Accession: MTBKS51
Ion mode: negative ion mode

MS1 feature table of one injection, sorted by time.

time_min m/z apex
10.78 562.305 1.1e1
10.79 112.983 1.0e1
10.82 141.871 1.2e1
10.82 162.840 2.1e1
10.82 199.858 1.1e1
10.82 129.874 7.1e0
10.82 447.965 5.1e0
10.83 137.007 3.2e1
10.83 155.865 6.1e0
10.84 127.874 1.9e1
10.84 146.941 1.3e1
10.84 103.921 1.1e1
10.84 170.837 1.0e1
10.84 172.831 8.1e0
10.85 125.874 3.2e1
10.85 195.815 1.6e1
10.85 197.864 7.5e0
10.85 101.929 7.1e0
10.87 265.148 1.8e1
10.87 114.938 1.6e1
10.88 134.895 2.7e1
10.88 174.879 1.2e1
10.89 297.162 8.1e0
10.90 128.926 7.1e0
10.91 125.930 1.7e1
10.91 118.929 1.1e1
10.91 170.884 4.1e0
10.92 143.859 8.1e0
10.93 188.863 6.7e0
10.93 173.869 1.3e1
10.93 199.848 1.3e1
10.94 160.845 2.6e1
10.94 103.919 8.1e0
10.94 200.859 5.1e0
10.95 127.873 2.8e1
10.95 187.973 6.1e0
10.96 146.938 1.0e1
10.96 124.891 3.0e0
10.97 125.873 2.7e1
10.97 173.876 1.5e1
10.97 141.868 1.0e1
10.98 134.993 8.1e0
10.98 163.866 1.1e1
10.99 118.990 6.0e0
11.00 137.009 3.7e1
11.00 206.972 1.9e1
11.00 405.267 1.3e1
11.01 117.929 3.0e1
11.01 134.898 2.1e1
11.01 122.899 6.1e0
11.02 165.903 4.1e0
11.03 164.842 9.1e0
11.04 164.835 1.0e1
11.04 197.813 2.0e1
11.04 195.814 1.7e1
11.04 206.977 1.2e1
11.04 189.859 8.1e0
11.05 265.154 2.1e1
11.06 265.148 2.1e1
11.06 170.832 1.3e1
11.06 143.862 7.3e0
11.07 144.920 1.5e1
11.08 174.869 8.1e0
11.09 197.805 2.6e1
11.09 155.865 6.1e0
11.10 102.951 1.7e1
11.11 168.837 1.3e1
11.11 153.874 7.1e0
11.12 162.839 1.7e1
11.12 339.202 8.6e0
11.13 160.842 1.6e1
11.14 172.827 1.1e1
11.14 136.899 1.1e1
11.14 126.933 5.1e0
11.15 100.931 3.0e1
11.15 159.871 1.2e1
11.16 125.874 3.5e1
11.16 146.936 1.2e1
11.16 123.900 7.6e0
11.17 136.890 1.3e1
11.17 103.922 1.1e1
11.17 163.868 7.1e0
11.18 114.938 1.3e1
11.18 141.870 1.1e1
11.18 129.864 6.0e0
11.18 228.803 3.0e0
11.20 125.927 1.7e1
11.20 162.978 1.3e1
11.20 339.200 9.1e0
11.21 206.825 5.1e0
11.22 102.947 2.1e1
11.23 197.811 3.0e1
11.23 168.835 1.2e1
11.23 143.988 4.9e0
11.24 127.873 2.3e1
11.24 195.818 1.7e1
11.24 485.286 9.5e0
11.26 136.893 1.3e1
11.26 103.926 1.0e1
11.26 134.892 3.5e1
11.27 162.846 2.2e1
11.27 199.804 1.4e1
11.27 174.830 9.1e0
11.29 162.981 1.1e1
11.29 187.869 4.2e0
11.30 114.933 1.3e1
11.30 118.992 1.2e1
11.31 297.157 2.5e1
11.31 174.877 1.2e1
11.31 141.872 1.2e1
11.31 135.911 1.0e1
11.31 100.933 4.2e1
11.31 178.981 9.1e0
11.34 505.263 2.2e1
11.34 153.878 9.6e0
11.35 117.928 2.9e1
11.35 241.805 6.1e0
11.35 118.919 6.1e0
11.36 114.939 1.2e1
11.36 123.903 7.1e0
11.36 124.889 5.1e0
11.37 200.865 8.1e0
11.37 513.309 6.1e0
11.37 168.982 5.1e0
11.38 206.978 1.1e1
11.38 241.786 3.0e0
11.39 112.984 8.3e0
11.39 187.858 8.1e0
11.39 101.926 5.4e0
11.39 325.182 4.5e0
11.40 164.834 9.1e0
11.40 199.851 9.1e0
11.41 134.898 2.7e1
11.41 155.869 1.2e1
11.41 162.985 1.1e1
11.41 159.865 1.1e1
11.41 145.932 1.0e1
11.42 815.481 6.1e0
11.43 102.951 2.6e1
11.43 134.991 9.3e0
11.44 162.837 2.2e1
11.44 227.805 5.1e0
11.45 125.928 1.3e1
11.46 266.154 1.2e1
11.46 141.871 1.0e1
11.47 136.890 1.1e1
11.47 112.986 8.1e0
11.47 241.792 5.1e0
11.47 274.804 3.0e0
11.48 178.980 8.1e0
11.48 100.930 3.5e1
11.48 160.843 2.9e1
11.48 118.994 9.5e0
11.48 151.886 5.8e0
11.49 653.380 1.5e1
11.50 266.150 1.4e1
11.50 144.926 1.2e1
11.50 129.867 5.1e0
11.51 118.933 9.6e0
11.52 117.928 2.6e1
11.52 172.831 1.7e1
11.52 146.940 1.1e1
11.53 134.897 2.9e1
11.53 162.981 1.2e1
11.53 297.157 3.3e1
11.53 170.837 2.0e1
11.53 162.843 1.9e1
11.53 183.020 1.3e1
11.54 269.208 3.0e0
11.55 103.924 9.1e0
11.56 102.945 2.2e1
11.56 172.833 1.6e1
11.57 160.841 1.7e1
11.59 137.010 3.3e1
11.59 162.987 1.1e1
11.59 637.161 4.1e0
11.62 173.876 1.4e1
11.62 101.950 5.1e0
11.62 381.231 3.0e0
11.63 174.868 1.1e1
11.64 195.813 2.2e1
11.64 118.927 9.1e0
11.64 183.016 8.0e0
11.64 157.864 6.1e0
11.64 125.876 3.6e1
11.64 125.927 1.4e1
11.64 298.169 8.1e0
11.66 297.155 3.3e1
11.66 199.803 1.4e1
11.68 123.899 1.1e1
11.68 145.925 7.0e0
11.70 127.873 2.5e1
11.71 100.934 3.6e1
11.71 162.841 2.8e1
11.71 112.989 9.1e0
11.71 145.929 9.1e0
11.72 183.020 1.2e1
11.72 206.973 1.1e1
11.72 118.991 7.1e0
11.73 118.930 1.3e1
